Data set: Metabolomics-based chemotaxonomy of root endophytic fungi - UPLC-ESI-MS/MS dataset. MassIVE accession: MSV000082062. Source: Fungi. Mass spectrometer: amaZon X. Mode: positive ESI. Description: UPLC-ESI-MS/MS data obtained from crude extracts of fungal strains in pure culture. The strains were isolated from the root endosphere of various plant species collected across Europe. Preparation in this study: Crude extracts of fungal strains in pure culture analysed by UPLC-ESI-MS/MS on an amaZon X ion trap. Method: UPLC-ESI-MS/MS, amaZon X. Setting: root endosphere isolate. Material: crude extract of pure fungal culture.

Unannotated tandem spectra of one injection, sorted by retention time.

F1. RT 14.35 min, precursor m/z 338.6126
303.2885(1.00)
321.3005(0.80)
304.2826(0.20)
322.3048(0.20)
135.1683(0.08)
163.1300(0.08)
177.1732(0.08)
149.0820(0.08)
219.1864(0.06)
226.1408(0.06)
268.2638(0.06)
156.1778(0.06)
111.1531(0.05)
107.0838(0.05)
198.1616(0.05)
125.1487(0.05)
139.1356(0.05)
254.2066(0.05)

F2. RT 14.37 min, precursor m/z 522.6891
298.3392(1.00)
270.3234(0.76)
299.3076(0.29)
271.2659(0.17)
504.3960(0.10)
424.7717(0.07)
395.6825(0.06)
399.7406(0.05)
300.1793(0.05)
506.2143(0.04)
481.1734(0.04)
506.5357(0.04)
253.0221(0.04)
464.2159(0.04)
423.1155(0.04)
510.7095(0.04)
256.1132(0.04)
461.2977(0.04)

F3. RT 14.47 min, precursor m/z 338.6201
321.2908(1.00)
303.2611(0.71)
304.3091(0.25)
322.3231(0.18)
135.0884(0.09)
177.1412(0.09)
149.1030(0.09)
123.0873(0.09)
282.2217(0.07)
268.2703(0.07)
191.1545(0.07)
247.2372(0.07)
121.0931(0.06)
240.2187(0.06)
139.0932(0.06)
163.1599(0.06)
109.1113(0.05)
205.1983(0.04)

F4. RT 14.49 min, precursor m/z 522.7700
270.3222(1.00)
423.2691(0.70)
299.3301(0.56)
424.2765(0.33)
503.4797(0.31)
271.3104(0.20)
297.2062(0.19)
255.1579(0.19)
465.4504(0.15)
463.2824(0.15)
504.4033(0.14)
327.1275(0.13)
478.4287(0.11)
465.1498(0.11)
330.8504(0.10)
455.1873(0.10)
367.2021(0.09)
303.2404(0.09)

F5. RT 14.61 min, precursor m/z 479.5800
197.0561(1.00)
416.2119(0.22)
458.2935(0.17)
460.1624(0.17)
419.2376(0.14)
461.2400(0.14)
265.1659(0.13)
457.3418(0.13)
239.1121(0.12)
353.1614(0.11)
283.1458(0.09)
459.2644(0.08)
198.1014(0.08)
380.2408(0.08)
379.0858(0.07)
299.7097(0.07)
160.1470(0.07)
372.0842(0.07)

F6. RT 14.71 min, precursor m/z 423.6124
391.2584(1.00)
155.0964(0.37)
392.2762(0.26)
259.1094(0.24)
265.0730(0.16)
307.1990(0.13)
281.2010(0.11)
267.1728(0.10)
303.1716(0.08)
333.2852(0.07)
260.0850(0.06)
171.0462(0.06)
266.1668(0.06)
321.2151(0.05)
298.0970(0.05)
393.2882(0.05)
239.1320(0.04)
173.1445(0.04)

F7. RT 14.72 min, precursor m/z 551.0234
298.3560(1.00)
535.3114(0.41)
299.3288(0.24)
377.2486(0.08)
491.3911(0.08)
532.4293(0.05)
534.5372(0.05)
463.4466(0.03)
241.1955(0.03)
343.1805(0.03)
345.1372(0.03)
324.1519(0.03)

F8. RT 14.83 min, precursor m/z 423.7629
391.2824(1.00)
155.1285(0.40)
259.1337(0.28)
392.3158(0.27)
267.1453(0.20)
265.1249(0.18)
281.2255(0.16)
367.3555(0.15)
307.1047(0.10)
407.2377(0.10)
266.1169(0.08)
211.1195(0.07)
213.1353(0.07)
240.2199(0.07)
263.1639(0.07)
185.0768(0.07)
377.2348(0.07)
195.0958(0.07)

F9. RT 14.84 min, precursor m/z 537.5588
255.1170(1.00)
197.0778(0.17)
256.1091(0.13)
213.0622(0.11)
491.4223(0.08)
518.3793(0.03)

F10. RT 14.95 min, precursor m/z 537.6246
255.1185(1.00)
497.2680(0.31)
197.1095(0.21)
256.1649(0.15)
213.0237(0.06)
441.2075(0.05)
518.3998(0.04)

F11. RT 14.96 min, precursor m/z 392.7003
265.1523(1.00)
266.1124(0.78)
267.1306(0.58)
173.1215(0.37)
268.1034(0.22)
237.1029(0.12)
231.1734(0.12)
225.1267(0.11)
321.1996(0.11)
269.1358(0.10)
251.0717(0.09)
213.1584(0.08)
307.1875(0.08)
373.2228(0.08)
171.0968(0.07)
309.1567(0.06)
199.0801(0.06)
249.1773(0.05)

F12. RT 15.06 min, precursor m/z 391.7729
266.1255(1.00)
265.1323(0.99)
267.1279(0.66)
173.0638(0.51)
268.1691(0.33)
149.0231(0.30)
373.1982(0.29)
307.1609(0.25)
211.1593(0.18)
237.1365(0.17)
239.1855(0.15)
335.2416(0.13)
223.0367(0.13)
249.1389(0.12)
279.1886(0.12)
269.2216(0.12)
167.0067(0.12)
225.1263(0.12)

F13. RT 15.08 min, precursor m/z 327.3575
186.2299(1.00)
198.9810(0.77)
231.0609(0.65)
230.0582(0.53)
295.1096(0.25)
159.0245(0.20)
191.0867(0.19)
246.0457(0.19)
187.1708(0.18)
299.1058(0.15)
229.0984(0.15)
307.2320(0.12)
313.1103(0.09)
263.1624(0.09)
131.1399(0.09)
300.0253(0.09)
277.9938(0.08)
314.2042(0.08)

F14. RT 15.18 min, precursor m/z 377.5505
293.1809(1.00)
251.1401(0.45)
253.1400(0.25)
294.2680(0.20)
307.2177(0.18)
297.2070(0.15)
283.2079(0.14)
183.1303(0.12)
252.1333(0.11)
199.1519(0.10)
213.1604(0.10)
197.1327(0.10)
279.2103(0.09)
227.1805(0.09)
269.2346(0.09)
211.1874(0.09)
254.1933(0.08)
237.1554(0.08)

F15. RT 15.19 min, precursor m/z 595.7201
313.1527(1.00)
255.1253(0.26)
271.1221(0.23)
314.1768(0.17)
272.0862(0.05)
256.1097(0.04)
213.0677(0.04)

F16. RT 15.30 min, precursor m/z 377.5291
293.1646(1.00)
251.1715(0.41)
307.1701(0.25)
253.1941(0.21)
283.2109(0.19)
294.1915(0.18)
297.2674(0.17)
183.1153(0.13)
269.1987(0.12)
252.1749(0.10)
279.1738(0.09)
213.1329(0.09)
265.1673(0.08)
185.1295(0.07)
199.1410(0.07)
197.1436(0.06)
223.1620(0.06)
157.1048(0.06)

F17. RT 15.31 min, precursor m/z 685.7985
667.2823(1.00)
559.1895(0.97)
453.2721(0.91)
649.3362(0.75)
423.3032(0.69)
641.4366(0.68)
660.6481(0.65)
513.3032(0.64)
673.3967(0.63)
627.5216(0.62)
391.2404(0.62)
639.3968(0.60)
592.5846(0.59)
271.1157(0.58)
573.3044(0.48)
367.1466(0.47)
629.2714(0.46)
625.2404(0.44)

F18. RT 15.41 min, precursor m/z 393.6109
268.1445(1.00)
269.1376(0.43)
267.1619(0.21)
335.2494(0.13)
251.1538(0.09)
199.1180(0.08)
211.1159(0.08)
270.1071(0.06)
253.1655(0.05)
265.1450(0.05)
309.1945(0.05)
225.0969(0.04)
291.1995(0.04)
283.2740(0.04)
323.2194(0.04)
157.0932(0.04)
227.1839(0.03)
336.2503(0.03)

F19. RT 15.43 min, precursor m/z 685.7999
501.1782(1.00)
631.4282(0.64)
431.2717(0.55)
650.3031(0.48)
676.2103(0.48)
683.5518(0.43)
639.2723(0.40)
499.2400(0.39)
652.8406(0.39)
640.3655(0.38)
595.3337(0.31)
616.4907(0.31)
669.4910(0.31)
585.3698(0.27)
206.9904(0.25)
420.2102(0.21)
489.3025(0.21)
412.3020(0.20)

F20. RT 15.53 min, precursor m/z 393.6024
268.1515(1.00)
269.1506(0.37)
267.1419(0.25)
335.2411(0.15)
211.1700(0.11)
251.1847(0.07)
309.2015(0.07)
199.1013(0.07)
270.2399(0.05)
375.2627(0.05)
291.1524(0.04)
283.2203(0.04)
223.1015(0.04)
213.1090(0.04)
249.1228(0.04)
227.1544(0.03)
241.1639(0.03)
173.1650(0.03)

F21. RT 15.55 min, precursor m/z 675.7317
657.4554(1.00)
658.5049(0.29)
336.1204(0.28)
563.3219(0.21)
419.1788(0.19)
541.3233(0.18)
350.1449(0.17)
323.3041(0.16)
351.1515(0.14)
463.2732(0.11)
337.1136(0.11)
542.3374(0.10)
339.2772(0.10)
362.2413(0.10)
391.1651(0.09)
631.2700(0.09)
616.5134(0.09)
534.7094(0.08)

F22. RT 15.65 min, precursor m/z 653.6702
371.2210(1.00)
313.1603(0.43)
372.1641(0.25)
329.1433(0.24)
271.1312(0.14)
651.4841(0.07)
373.2313(0.05)
634.4474(0.04)
330.1448(0.04)
633.4755(0.03)

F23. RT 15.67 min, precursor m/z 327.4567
186.2023(1.00)
199.0608(0.76)
231.0469(0.66)
295.1014(0.39)
230.0875(0.36)
299.1489(0.22)
313.0989(0.14)
238.9534(0.14)
131.1650(0.14)
239.1807(0.13)
246.0549(0.11)
232.0588(0.09)
191.1245(0.08)
120.9597(0.07)
309.2854(0.07)
213.0130(0.07)
310.2509(0.06)
200.0462(0.06)

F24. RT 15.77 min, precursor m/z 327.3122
199.0469(1.00)
186.1754(0.87)
231.0704(0.73)
295.0524(0.40)
230.0330(0.34)
191.1301(0.25)
265.0584(0.22)
131.0498(0.20)
132.1183(0.17)
246.0992(0.16)
200.0520(0.15)
293.1134(0.14)
312.1542(0.13)
215.0381(0.12)
196.9593(0.10)
238.0617(0.09)
278.1780(0.09)
299.3709(0.09)

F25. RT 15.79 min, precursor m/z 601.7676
349.1865(1.00)
350.1819(0.17)
599.4617(0.14)
459.3413(0.14)
545.3652(0.05)
546.3892(0.05)
415.1486(0.05)
557.4030(0.04)
460.4060(0.04)
597.3785(0.03)

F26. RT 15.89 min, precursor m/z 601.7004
349.1776(1.00)
599.4286(0.14)
350.1766(0.10)
459.3119(0.08)
283.3432(0.05)
460.3842(0.04)
583.1545(0.03)
561.3970(0.03)
455.1809(0.03)
403.2103(0.03)

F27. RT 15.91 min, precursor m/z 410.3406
283.1565(1.00)
190.0661(0.56)
162.0849(0.26)
284.1519(0.18)
289.0890(0.17)
134.1190(0.07)
191.0687(0.06)
391.3115(0.05)
163.1293(0.04)
287.1331(0.04)

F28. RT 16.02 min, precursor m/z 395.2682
269.1539(1.00)
268.1522(0.77)
377.3104(0.71)
311.2218(0.46)
251.1622(0.22)
267.1686(0.20)
293.2436(0.20)
335.2435(0.20)
227.0915(0.18)
213.1594(0.16)
270.1753(0.16)
375.2152(0.16)
271.1702(0.14)
211.1068(0.13)
307.2203(0.13)
253.1140(0.13)
199.0800(0.12)
325.2101(0.12)

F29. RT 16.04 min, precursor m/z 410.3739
283.1625(1.00)
190.0454(0.68)
162.0877(0.27)
284.1752(0.18)
288.9026(0.16)
289.1417(0.10)
134.0912(0.09)
191.0719(0.08)
163.0508(0.04)
119.1120(0.04)
391.2694(0.03)

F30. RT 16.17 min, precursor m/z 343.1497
199.0293(1.00)
231.0710(0.92)
311.0690(0.51)
324.1832(0.18)
282.2896(0.17)
153.0406(0.16)
240.1591(0.15)
232.0836(0.15)
315.0497(0.14)
245.0052(0.11)
191.1479(0.10)
297.0986(0.10)
199.9498(0.10)
265.2998(0.08)
323.4017(0.08)
299.9592(0.08)
124.8740(0.07)
270.1707(0.07)

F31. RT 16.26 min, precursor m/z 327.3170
186.2206(1.00)
231.0555(0.97)
199.0444(0.77)
229.9860(0.55)
131.0875(0.22)
245.9572(0.21)
295.1151(0.20)
299.0680(0.20)
191.1871(0.19)
313.0777(0.16)
251.1658(0.13)
232.0979(0.13)
315.1393(0.12)
242.8752(0.10)
309.0676(0.10)
282.2316(0.09)
188.2090(0.09)
232.8798(0.09)

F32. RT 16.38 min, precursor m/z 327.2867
199.0450(1.00)
231.0537(0.85)
186.2151(0.85)
131.1426(0.31)
313.0951(0.27)
246.0560(0.22)
191.1051(0.19)
295.0184(0.16)
230.0810(0.16)
215.0335(0.13)
200.0316(0.12)
296.1956(0.10)
213.0319(0.09)
299.1834(0.09)
229.0565(0.09)
150.9846(0.09)
292.0742(0.09)
293.0770(0.08)

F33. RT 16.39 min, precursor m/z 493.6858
381.2348(1.00)
382.2264(0.17)
269.1307(0.11)

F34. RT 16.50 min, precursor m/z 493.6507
381.2601(1.00)
382.2654(0.18)
269.0896(0.11)
473.2909(0.07)
408.1623(0.06)
471.3151(0.06)
447.1638(0.06)
383.1459(0.06)
339.1109(0.05)
476.2425(0.05)
337.1290(0.04)
243.1086(0.04)
327.2030(0.04)
475.0885(0.04)
447.3466(0.03)
429.2143(0.03)
449.2213(0.03)
421.1331(0.03)

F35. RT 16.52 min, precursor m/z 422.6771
336.2354(1.00)
134.1156(0.51)
337.2525(0.43)
148.1268(0.18)
296.2414(0.10)
338.2708(0.10)
322.3159(0.09)
350.3234(0.07)
135.1169(0.07)
195.1130(0.06)
351.2748(0.04)
210.1259(0.04)
297.2119(0.03)

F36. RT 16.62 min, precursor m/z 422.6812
336.2748(1.00)
337.2521(0.39)
134.1198(0.32)
148.1125(0.12)
322.2410(0.10)
350.3218(0.09)
338.3044(0.06)
296.2079(0.06)
323.2891(0.05)
162.1482(0.04)
351.1540(0.03)

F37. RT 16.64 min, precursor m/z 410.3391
283.1532(1.00)
190.0616(0.69)
162.0547(0.31)
284.1183(0.19)
289.1218(0.18)
134.0981(0.10)
191.0722(0.06)
363.2380(0.05)

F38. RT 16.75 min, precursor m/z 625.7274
259.0336(1.00)
327.0992(0.33)
593.4305(0.26)
199.0328(0.15)
594.3788(0.15)
311.1090(0.14)
473.3933(0.13)
260.0099(0.12)
293.1007(0.10)
597.3718(0.10)
231.0780(0.10)
312.1455(0.10)
328.0892(0.08)
580.1364(0.06)
595.4591(0.05)
400.2405(0.04)
345.1469(0.04)
609.2427(0.04)

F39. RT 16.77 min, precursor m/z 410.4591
283.1421(1.00)
190.0277(0.67)
162.0585(0.27)
284.1394(0.25)
289.1000(0.21)
191.0636(0.08)
134.1097(0.06)
290.0762(0.04)
288.0970(0.03)
163.1133(0.03)

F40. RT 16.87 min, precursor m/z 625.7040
259.0573(1.00)
327.1460(0.34)
231.0146(0.24)
473.2462(0.16)
593.3192(0.16)
199.0463(0.14)
259.9665(0.14)
261.0493(0.08)
311.0129(0.08)
328.0500(0.07)
200.0835(0.06)
417.1171(0.06)
474.4329(0.05)
485.1865(0.04)
598.2658(0.04)
594.1465(0.04)
292.9972(0.03)
592.3348(0.03)

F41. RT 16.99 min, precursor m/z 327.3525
231.0665(1.00)
198.9855(0.95)
295.1369(0.55)
230.0052(0.45)
131.0724(0.32)
307.1576(0.27)
265.0216(0.22)
191.0959(0.21)
216.0342(0.20)
246.0713(0.19)
199.9982(0.15)
300.1448(0.14)
313.0732(0.13)
325.1047(0.12)
272.0260(0.12)
299.1573(0.11)
312.8669(0.10)
158.9564(0.09)

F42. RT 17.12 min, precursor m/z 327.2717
186.1825(1.00)
198.9923(0.96)
231.0664(0.75)
230.0619(0.43)
295.0824(0.36)
313.1046(0.25)
131.0922(0.21)
213.0685(0.15)
246.1270(0.13)
229.0818(0.12)
191.1079(0.12)
276.1467(0.11)
265.0529(0.10)
280.9282(0.09)
158.9351(0.09)
187.2063(0.09)
236.9906(0.08)
299.1206(0.08)

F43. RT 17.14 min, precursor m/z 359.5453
327.1281(1.00)
198.9629(0.45)
328.1630(0.35)
231.0370(0.28)
273.0727(0.16)
268.2533(0.14)
295.0903(0.10)
230.0736(0.07)
199.9818(0.07)
274.1096(0.07)
331.1236(0.05)
169.0951(0.05)
191.0526(0.04)
300.1177(0.04)
312.2899(0.04)
298.2371(0.04)
177.0218(0.03)
131.0282(0.03)

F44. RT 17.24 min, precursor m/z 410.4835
283.1407(1.00)
190.0662(0.79)
162.1023(0.28)
289.0416(0.22)
284.1172(0.20)
134.1181(0.11)
191.0310(0.09)
288.3185(0.03)

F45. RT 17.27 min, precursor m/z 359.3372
327.1418(1.00)
199.0272(0.34)
231.0875(0.33)
328.1564(0.23)
295.0997(0.14)
273.1129(0.13)
256.2469(0.05)
314.1353(0.05)
268.3383(0.04)
313.1299(0.04)
338.9864(0.04)
341.0856(0.04)
230.0300(0.03)
286.2878(0.03)

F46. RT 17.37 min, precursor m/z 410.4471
283.1373(1.00)
190.0563(0.76)
162.0937(0.38)
289.0660(0.29)
284.1399(0.22)
134.1456(0.12)
191.0181(0.07)
163.1328(0.05)
289.9672(0.04)

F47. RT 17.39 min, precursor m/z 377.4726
293.1956(1.00)
251.1652(0.41)
294.1825(0.21)
253.1683(0.20)
283.2334(0.19)
307.2363(0.15)
297.2218(0.13)
252.1723(0.10)
183.1124(0.09)
227.1418(0.09)
269.1653(0.08)
335.2593(0.08)
223.1308(0.08)
197.1329(0.08)
213.1747(0.07)
279.2189(0.07)
199.1405(0.06)
185.1212(0.06)

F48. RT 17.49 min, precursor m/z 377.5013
293.1877(1.00)
251.1586(0.46)
294.1693(0.26)
253.1500(0.25)
307.1757(0.21)
297.2448(0.19)
283.2198(0.19)
269.2297(0.17)
227.1325(0.12)
185.1303(0.11)
183.1492(0.10)
213.1336(0.10)
335.2572(0.09)
199.1414(0.09)
252.1686(0.09)
279.2137(0.08)
209.1537(0.07)
223.1516(0.07)

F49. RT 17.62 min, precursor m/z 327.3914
199.0619(1.00)
231.0210(0.85)
186.2372(0.69)
230.0808(0.54)
295.0569(0.54)
293.1201(0.50)
299.1029(0.33)
286.0879(0.32)
187.2271(0.29)
246.0662(0.28)
272.1470(0.28)
260.1325(0.23)
217.0698(0.21)
264.0197(0.20)
131.1055(0.19)
191.0947(0.18)
229.0495(0.15)
213.0178(0.15)

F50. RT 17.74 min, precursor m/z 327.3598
230.9987(1.00)
199.0425(0.82)
186.1817(0.80)
295.0981(0.49)
131.0446(0.43)
300.1826(0.37)
299.0871(0.32)
230.1093(0.20)
135.0783(0.20)
293.0908(0.17)
274.1609(0.17)
313.1123(0.16)
283.2978(0.16)
292.2718(0.15)
189.0619(0.14)
204.8342(0.14)
258.1383(0.14)
234.9231(0.14)

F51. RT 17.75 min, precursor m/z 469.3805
339.1365(1.00)
337.1279(0.72)
300.2089(0.38)
421.2402(0.36)
335.1441(0.36)
420.2417(0.32)
329.2137(0.31)
399.1917(0.31)
386.2393(0.28)
328.1906(0.28)
406.2858(0.27)
434.3867(0.27)
442.2780(0.27)
433.2812(0.26)
427.3021(0.26)
327.1896(0.25)
428.2828(0.23)
340.1428(0.23)

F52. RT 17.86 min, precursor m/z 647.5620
441.2585(1.00)
591.3209(0.49)
385.1962(0.40)
442.2758(0.34)
347.1356(0.24)
329.1673(0.24)
592.2911(0.21)
291.0963(0.16)
535.3165(0.13)
234.9863(0.12)
273.0556(0.11)
386.2051(0.10)
367.0988(0.07)
330.1486(0.07)
603.3007(0.07)
536.3713(0.05)
593.2762(0.05)
423.1567(0.05)

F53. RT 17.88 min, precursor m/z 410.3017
283.1336(1.00)
190.0621(0.57)
162.0873(0.32)
289.0701(0.21)
284.1830(0.17)
377.2877(0.11)
134.1210(0.08)
191.0883(0.06)
379.3076(0.05)
378.3665(0.03)

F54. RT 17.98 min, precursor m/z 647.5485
441.2754(1.00)
591.3497(0.57)
385.2608(0.47)
442.2694(0.27)
329.1589(0.24)
592.3649(0.15)
347.1424(0.15)
291.0741(0.14)
235.0253(0.12)
386.1755(0.06)
311.1285(0.06)
593.3391(0.06)
535.3920(0.06)
479.2113(0.05)
273.0099(0.05)
603.3364(0.04)
443.2382(0.04)
423.1302(0.04)

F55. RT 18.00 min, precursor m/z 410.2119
283.1421(1.00)
190.0678(0.84)
162.1061(0.38)
284.1317(0.26)
289.0704(0.25)
377.2841(0.15)
134.0904(0.10)
378.2975(0.07)
253.2324(0.06)
379.2807(0.05)
191.0370(0.05)
163.0685(0.05)
251.2052(0.04)
267.1369(0.03)
367.7318(0.03)
393.4090(0.03)

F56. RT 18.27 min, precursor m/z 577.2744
461.2267(1.00)
326.1945(0.54)
479.1888(0.33)
558.4824(0.28)
313.2769(0.21)
552.5709(0.21)
211.0803(0.18)
563.8372(0.17)
569.7201(0.16)
562.1533(0.16)
498.8204(0.16)
500.6530(0.15)
571.2094(0.14)
558.9352(0.14)
478.7521(0.14)
536.0989(0.13)
439.1997(0.13)
558.1509(0.13)

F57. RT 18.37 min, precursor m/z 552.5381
361.8853(1.00)
362.8798(0.20)
523.5834(0.19)
491.3249(0.17)
523.2139(0.16)
490.9221(0.15)
491.8726(0.14)
493.1299(0.14)
493.7797(0.13)
359.8025(0.13)
494.2274(0.12)
471.6921(0.12)
492.8406(0.12)
490.4379(0.10)
492.2103(0.10)
522.5294(0.09)
455.3640(0.07)
550.6702(0.07)

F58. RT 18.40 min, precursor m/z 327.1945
230.9988(1.00)
199.0061(0.89)
302.7963(0.76)
230.0419(0.45)
131.0362(0.43)
244.8392(0.40)
323.8756(0.33)
190.9923(0.31)
282.1406(0.31)
281.9119(0.30)
281.2512(0.29)
256.2919(0.29)
322.1266(0.29)
311.1667(0.24)
309.0504(0.23)
308.1443(0.22)
295.1553(0.22)
303.8752(0.20)

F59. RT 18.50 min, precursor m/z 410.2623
283.1276(1.00)
190.0477(0.74)
162.0955(0.33)
289.0157(0.23)
284.1410(0.18)
134.1280(0.10)
191.0806(0.08)
163.1067(0.04)
393.1166(0.03)

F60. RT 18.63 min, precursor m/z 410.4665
283.1711(1.00)
190.0626(0.68)
162.1183(0.29)
289.1021(0.25)
284.1682(0.21)
191.0599(0.07)
288.3119(0.04)
318.7405(0.03)

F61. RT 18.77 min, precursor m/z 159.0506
114.9753(1.00)
149.9197(0.89)
141.9650(0.71)
113.0027(0.52)
140.0842(0.43)
129.8660(0.27)
135.9621(0.22)
147.9368(0.15)
156.9179(0.15)

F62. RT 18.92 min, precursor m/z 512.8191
490.9469(1.00)
504.0484(0.83)
491.9532(0.82)
494.7302(0.76)
490.5134(0.71)
486.4584(0.54)
485.7080(0.50)
492.5800(0.48)
493.0019(0.45)
491.5353(0.45)
497.9521(0.43)
494.1174(0.42)
484.7216(0.41)
486.9868(0.40)
492.1977(0.38)
488.1679(0.37)
493.4980(0.37)
494.3851(0.37)

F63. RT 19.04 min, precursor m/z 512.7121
496.4602(1.00)
492.3320(0.58)
491.5853(0.53)
490.8041(0.52)
509.5550(0.49)
493.8318(0.49)
499.4622(0.47)
508.1160(0.43)
498.1115(0.41)
504.4172(0.41)
495.3654(0.41)
503.6967(0.39)
492.9444(0.38)
492.0449(0.38)
483.4694(0.37)
506.5227(0.36)
484.6781(0.35)
508.7092(0.33)

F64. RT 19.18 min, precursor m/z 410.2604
283.1675(1.00)
190.0600(0.65)
162.0508(0.33)
289.0407(0.25)
284.0962(0.23)
134.1274(0.10)
191.0908(0.04)

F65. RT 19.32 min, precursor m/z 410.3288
283.1700(1.00)
190.0467(0.59)
162.0671(0.35)
284.1567(0.23)
289.0095(0.21)
191.0364(0.10)
134.0401(0.06)
379.2381(0.05)
391.2716(0.03)
